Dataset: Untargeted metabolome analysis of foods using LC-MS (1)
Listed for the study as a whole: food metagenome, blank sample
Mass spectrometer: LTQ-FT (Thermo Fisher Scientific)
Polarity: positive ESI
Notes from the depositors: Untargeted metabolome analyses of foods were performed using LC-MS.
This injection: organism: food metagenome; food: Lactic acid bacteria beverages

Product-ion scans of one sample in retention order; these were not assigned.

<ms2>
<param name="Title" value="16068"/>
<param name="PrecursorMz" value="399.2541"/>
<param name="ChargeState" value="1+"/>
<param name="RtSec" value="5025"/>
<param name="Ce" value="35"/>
<Mz>198.933 213.163 228.214 240.089 241.885 243.071 253.926 255.174 263.110 267.089 269.050 271.241 277.258 282.126 283.225 284.047 285.319 297.208 299.249 311.136 327.310 339.322 353.262 358.204 363.386 364.148 381.324 382.199</Mz>
<I>5 6 5 4 7 7 6 10 4 11 25 6 11 7 16 16 25 18 11 34 15 19 13 6 9 5 100 7</I>
</ms2>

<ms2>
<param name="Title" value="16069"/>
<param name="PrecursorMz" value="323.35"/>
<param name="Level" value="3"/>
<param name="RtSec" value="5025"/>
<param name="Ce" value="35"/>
<Mz>116.994 121.056 128.986 134.970 147.037 149.045 151.104 155.085 156.969 161.132 163.093 169.086 173.006 183.047 197.199 199.083 205.215 211.056 223.354 245.373 247.196 253.332 267.172 277.360 281.284 287.373 295.282 305.244</Mz>
<I>7 20 5 6 5 17 5 14 9 5 14 12 5 25 25 6 6 6 6 26 29 8 8 10 17 18 11 100</I>
</ms2>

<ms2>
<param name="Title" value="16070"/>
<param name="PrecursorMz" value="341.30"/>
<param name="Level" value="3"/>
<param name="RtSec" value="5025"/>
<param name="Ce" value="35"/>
<Mz>121.086 144.846 158.933 173.035 181.003 187.188 215.287 217.079 225.175 229.019 233.339 235.129 245.259 247.342 251.383 267.231 269.109 281.053 295.409 297.252 299.362 305.300 313.410 323.284</Mz>
<I>4 26 9 3 7 11 3 9 20 4 16 7 4 14 18 3 2 4 12 8 13 5 7 100</I>
</ms2>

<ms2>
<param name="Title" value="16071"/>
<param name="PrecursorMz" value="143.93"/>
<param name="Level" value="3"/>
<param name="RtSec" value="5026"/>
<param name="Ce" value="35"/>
<Mz>125.954</Mz>
<I>100</I>
</ms2>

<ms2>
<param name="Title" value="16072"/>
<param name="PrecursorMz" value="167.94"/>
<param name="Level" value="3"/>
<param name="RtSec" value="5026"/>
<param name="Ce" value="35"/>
<Mz>98.183 99.767 108.080 109.017 109.903 121.965 126.009 127.088 137.925 140.083 150.010</Mz>
<I>3 2 5 1 37 3 100 7 21 3 74</I>
</ms2>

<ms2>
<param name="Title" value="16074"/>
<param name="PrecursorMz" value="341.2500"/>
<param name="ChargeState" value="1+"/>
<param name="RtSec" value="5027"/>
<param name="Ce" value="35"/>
<Mz>121.114 135.002 147.127 149.045 163.049 203.091 217.130 231.120 299.225 305.228 313.376 323.304</Mz>
<I>1 3 1 2 1 2 2 2 2 2 1 100</I>
</ms2>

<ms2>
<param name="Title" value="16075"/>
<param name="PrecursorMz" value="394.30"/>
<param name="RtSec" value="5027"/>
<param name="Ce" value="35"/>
<Mz>173.095 200.894 236.837 269.226 305.357 323.361 337.057 341.397 358.827 362.909 376.135 377.325 379.087</Mz>
<I>2 5 5 4 5 13 5 100 10 13 20 13 6</I>
</ms2>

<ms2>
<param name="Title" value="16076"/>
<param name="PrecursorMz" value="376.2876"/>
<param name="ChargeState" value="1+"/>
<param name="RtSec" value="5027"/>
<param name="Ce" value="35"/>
<Mz>134.887 138.077 154.806 156.878 173.835 180.946 199.142 247.159 250.829 252.090 257.221 267.252 289.027 291.244 305.056 315.044 323.243 327.325 340.165 341.268 344.698 357.829 359.022</Mz>
<I>3 3 4 6 8 4 9 6 7 6 2 5 4 14 3 5 2 22 3 100 2 29 40</I>
</ms2>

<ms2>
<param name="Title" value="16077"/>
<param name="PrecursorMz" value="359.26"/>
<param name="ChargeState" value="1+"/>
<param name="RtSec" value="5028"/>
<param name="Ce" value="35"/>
<Mz>135.112 163.195 173.155 176.991 202.258 232.951 237.101 247.212 251.284 253.277 265.133 269.112 274.939 285.184 299.292 301.290 313.253 315.860 317.164 323.273 340.202 341.261 342.163 349.823</Mz>
<I>3 2 3 2 3 1 1 4 27 2 7 4 2 3 2 4 4 1 2 7 4 100 1 2</I>
</ms2>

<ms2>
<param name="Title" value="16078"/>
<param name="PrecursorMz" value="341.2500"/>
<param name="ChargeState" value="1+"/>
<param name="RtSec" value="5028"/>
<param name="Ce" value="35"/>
<Mz>174.977 267.103 294.362 307.280 312.000 325.213</Mz>
<I>2 1 2 7 1 100</I>
</ms2>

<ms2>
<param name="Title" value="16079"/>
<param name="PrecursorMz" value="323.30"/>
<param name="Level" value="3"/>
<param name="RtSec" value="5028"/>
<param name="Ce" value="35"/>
<Mz>121.037 130.927 135.103 143.188 149.192 151.238 167.102 169.186 183.057 189.449 195.091 197.193 199.147 205.184 208.899 219.048 239.085 245.373 247.328 251.141 253.219 265.206 267.098 269.263 277.181 287.203 295.143 305.208</Mz>
<I>9 7 6 5 9 5 10 19 39 8 6 31 5 13 9 5 8 17 42 5 13 5 8 8 14 8 9 100</I>
</ms2>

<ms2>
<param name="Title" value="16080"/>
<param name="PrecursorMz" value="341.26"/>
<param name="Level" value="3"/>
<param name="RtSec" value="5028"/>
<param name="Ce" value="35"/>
<Mz>107.078 134.910 149.280 159.036 171.109 185.356 187.212 188.127 201.155 232.716 233.465 241.307 243.144 245.163 251.323 253.058 273.066 285.110 287.186 296.807 299.249 312.951 323.281</Mz>
<I>6 15 6 9 6 6 6 4 10 6 8 23 8 4 43 4 4 23 8 4 9 19 100</I>
</ms2>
